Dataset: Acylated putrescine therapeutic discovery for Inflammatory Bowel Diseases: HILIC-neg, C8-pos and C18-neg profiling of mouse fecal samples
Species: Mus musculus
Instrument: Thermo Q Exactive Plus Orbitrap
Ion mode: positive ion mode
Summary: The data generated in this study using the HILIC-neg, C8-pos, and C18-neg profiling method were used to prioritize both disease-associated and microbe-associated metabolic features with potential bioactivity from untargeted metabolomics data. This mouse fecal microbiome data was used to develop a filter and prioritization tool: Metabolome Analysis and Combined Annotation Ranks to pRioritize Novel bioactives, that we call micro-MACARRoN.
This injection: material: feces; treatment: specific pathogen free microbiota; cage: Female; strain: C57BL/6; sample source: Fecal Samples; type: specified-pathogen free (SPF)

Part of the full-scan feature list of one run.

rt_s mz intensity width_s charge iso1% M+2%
532 675.567 1.8e6 4 1 51 14
532 628.588 1.4e6 3 1 36 8
532 643.233 8.7e5 7 - - -
532 768.580 8.7e5 6 1 45 17
532 678.545 5.0e5 4 1 54 -
532 851.299 4.6e5 6 3 124 -
532 690.512 4.5e5 7 - - -
532 660.577 3.2e5 6 1 52 31
532 566.551 9.3e5 3 1 46 -
532 366.139 5.7e5 6 - - -
532 701.465 4.1e5 3 - - -
532 774.608 9.7e5 4 1 46 -
532 690.763 6.9e5 5 2 49 -
532 679.506 4.3e5 6 - - -
532 548.540 3.3e5 2 1 32 -
533 643.484 7.5e5 7 - - -
533 679.756 8.1e5 7 - - -
533 537.488 7.1e5 8 - - -
533 851.968 4.7e5 7 - - -
533 632.227 1.1e6 8 - - -
533 691.014 4.2e5 7 - - -
533 668.499 4.7e5 7 1 35 -
533 864.596 4.2e5 4 - - -
534 643.736 5.0e5 6 - - -
534 836.625 8.2e5 6 1 46 -
534 733.538 6.0e5 5 1 52 -
534 423.399 5.2e5 4 1 36 -
534 900.332 3.3e5 9 - - -
534 779.564 1.1e6 5 1 52 15
534 584.525 8.9e5 4 1 39 -
534 632.728 7.4e5 4 - - -
534 837.293 7.2e5 9 - - -
534 794.612 6.7e5 5 1 47 -
534 772.629 6.2e5 4 1 49 -
534 669.002 5.5e5 7 - - -
534 864.654 5.5e5 2 1 57 -
534 748.585 3.7e5 4 - - -
535 631.976 8.9e5 8 1 33 -
535 680.007 6.1e5 6 - - -
535 842.672 5.0e5 3 1 65 24
